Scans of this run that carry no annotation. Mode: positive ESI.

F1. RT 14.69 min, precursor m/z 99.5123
<77.9990, 5.4>
<78.9995, 23.6>
<83.0818, 6.9>
<83.9959, 14.5>
<87.0033, 18.2>
<88.0049, 90.0>
<89.0012, 34.4>
<89.0674, 4.5>
<89.9616, 5.4>
<97.0093, 100.0>
<97.0315, 5.2>
<98.0091, 7.1>

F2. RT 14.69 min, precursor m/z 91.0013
<77.9991, 7.4>
<78.9991, 55.4>
<79.9959, 15.7>
<80.9922, 2.7>
<83.9991, 3.1>
<87.0009, 5.9>
<88.0040, 100.0>
<88.0254, 3.5>
<89.0027, 51.4>

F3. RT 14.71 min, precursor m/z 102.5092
<79.0174, 89.0>
<81.9954, 23.5>
<82.0201, 6.4>
<86.9937, 5.9>
<87.9639, 3.5>
<88.0230, 100.0>
<89.9283, 4.4>
<89.9985, 13.4>
<90.0196, 7.7>
<91.0017, 86.0>
<91.9990, 24.8>
<95.0121, 4.6>
<97.0304, 10.5>
<100.0048, 13.6>
<100.0286, 6.6>

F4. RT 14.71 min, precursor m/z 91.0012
<77.9985, 13.2>
<79.0003, 100.0>
<79.9967, 26.3>
<83.9962, 17.1>
<87.0037, 68.3>
<88.0041, 70.3>
<89.0017, 97.6>

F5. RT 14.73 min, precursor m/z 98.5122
<77.9999, 40.4>
<78.9989, 23.2>
<80.9314, 4.9>
<82.9950, 17.5>
<86.0075, 7.2>
<87.0036, 100.0>
<87.0505, 8.3>
<88.0054, 8.3>
<89.9623, 8.6>
<90.9501, 19.8>
<90.9861, 10.6>
<96.0089, 83.1>
<97.0079, 41.6>

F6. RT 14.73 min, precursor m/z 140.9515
<83.9305, 2.9>
<90.9443, 5.3>
<96.9714, 2.5>
<98.8995, 2.9>
<98.9758, 16.0>
<100.8991, 2.7>
<102.9474, 2.7>
<112.9558, 11.0>
<113.9675, 14.8>
<116.9866, 6.4>
<117.9356, 7.3>
<117.9509, 4.3>
<117.9906, 1.9>
<118.9436, 12.4>
<126.0391, 3.4>
<128.9384, 2.9>
<130.9650, 3.5>
<132.9431, 3.0>
<132.9583, 2.3>
<133.9515, 2.6>
<136.9419, 3.5>
<140.9512, 100.0>

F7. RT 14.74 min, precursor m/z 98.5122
<77.9971, 13.3>
<78.9997, 2.2>
<79.0192, 5.5>
<82.9941, 5.2>
<86.0091, 4.7>
<87.0036, 100.0>
<87.8866, 3.6>
<88.0044, 14.5>
<88.0238, 5.1>
<90.0089, 5.4>
<90.9483, 6.5>
<91.0175, 4.3>
<95.0116, 4.7>
<95.0304, 5.7>
<96.0097, 25.3>
<96.1254, 3.6>
<97.0086, 11.4>

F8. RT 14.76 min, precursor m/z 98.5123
<77.9991, 26.3>
<78.9996, 9.5>
<81.9966, 6.0>
<86.0098, 5.0>
<87.0030, 100.0>
<88.0063, 18.7>
<88.0249, 7.1>
<89.0031, 5.0>
<90.9470, 11.4>
<96.0094, 51.9>
<97.0090, 14.0>

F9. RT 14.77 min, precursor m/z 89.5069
<77.9991, 34.7>
<82.9969, 3.0>
<86.0066, 3.2>
<87.0042, 100.0>
<88.0046, 4.4>

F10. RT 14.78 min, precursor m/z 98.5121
<76.9967, 6.3>
<78.0001, 20.0>
<78.9961, 12.4>
<81.9566, 5.9>
<83.0001, 4.1>
<86.0039, 3.1>
<87.0042, 100.0>
<87.9448, 4.2>
<88.0050, 13.2>
<88.0210, 6.8>
<90.0105, 5.9>
<95.0334, 5.8>
<96.0095, 56.9>
<97.0116, 19.2>

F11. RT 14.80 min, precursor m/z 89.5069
<77.0009, 2.3>
<77.9987, 27.9>
<78.9988, 2.6>
<82.9975, 5.1>
<86.0070, 6.1>
<87.0041, 100.0>

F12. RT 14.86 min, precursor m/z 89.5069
<77.9986, 22.9>
<82.9963, 4.5>
<86.0046, 2.3>
<87.0041, 100.0>
<88.0051, 2.9>

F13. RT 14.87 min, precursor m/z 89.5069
<77.0022, 2.8>
<77.9983, 18.2>
<82.9974, 4.2>
<86.0061, 2.9>
<87.0043, 100.0>

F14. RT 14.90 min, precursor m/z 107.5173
<77.0021, 45.2>
<82.0037, 50.0>
<86.0069, 83.3>
<96.0102, 100.0>
<97.0287, 83.3>
<97.9520, 26.2>

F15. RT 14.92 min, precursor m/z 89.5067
<77.9989, 21.6>
<86.0056, 3.9>
<87.0036, 100.0>

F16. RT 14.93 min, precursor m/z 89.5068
<77.9990, 25.0>
<82.9958, 5.8>
<86.0063, 5.5>
<87.0040, 100.0>
<88.0057, 2.5>

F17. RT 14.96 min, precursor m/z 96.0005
<77.9989, 20.9>
<79.9420, 7.3>
<82.0014, 3.2>
<82.9989, 7.3>
<83.9974, 3.4>
<85.0005, 4.0>
<86.0066, 15.1>
<87.0045, 100.0>
<88.0072, 8.5>
<88.9894, 2.6>
<89.9678, 3.1>
<90.0033, 2.8>
<90.9494, 9.6>
<90.9893, 5.9>

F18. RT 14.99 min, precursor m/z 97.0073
<77.9989, 23.3>
<86.0066, 18.4>
<87.0050, 100.0>
<90.9464, 5.2>

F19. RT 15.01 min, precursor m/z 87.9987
<77.9981, 100.0>

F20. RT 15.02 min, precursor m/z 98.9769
<77.0069, 2.7>
<78.0004, 27.0>
<79.0008, 6.9>
<79.9968, 3.0>
<82.9978, 5.9>
<86.0064, 6.3>
<87.0058, 100.0>
<88.0064, 10.1>
<89.0028, 7.8>
<90.9521, 3.5>
<90.9913, 2.2>
<93.0020, 2.5>
<96.0099, 8.4>
<97.0100, 12.1>
<98.9778, 2.8>

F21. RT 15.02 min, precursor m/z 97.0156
<77.0019, 7.4>
<78.0000, 21.6>
<79.0000, 7.8>
<81.9429, 8.0>
<82.9979, 5.7>
<85.0079, 2.7>
<86.0039, 8.9>
<87.0058, 100.0>
<90.9456, 6.8>

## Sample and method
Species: Citrus sinensis
Instrument: maXis 4G
Strain: Valencia orange
Material: leaf
Extract: ethanol
Project: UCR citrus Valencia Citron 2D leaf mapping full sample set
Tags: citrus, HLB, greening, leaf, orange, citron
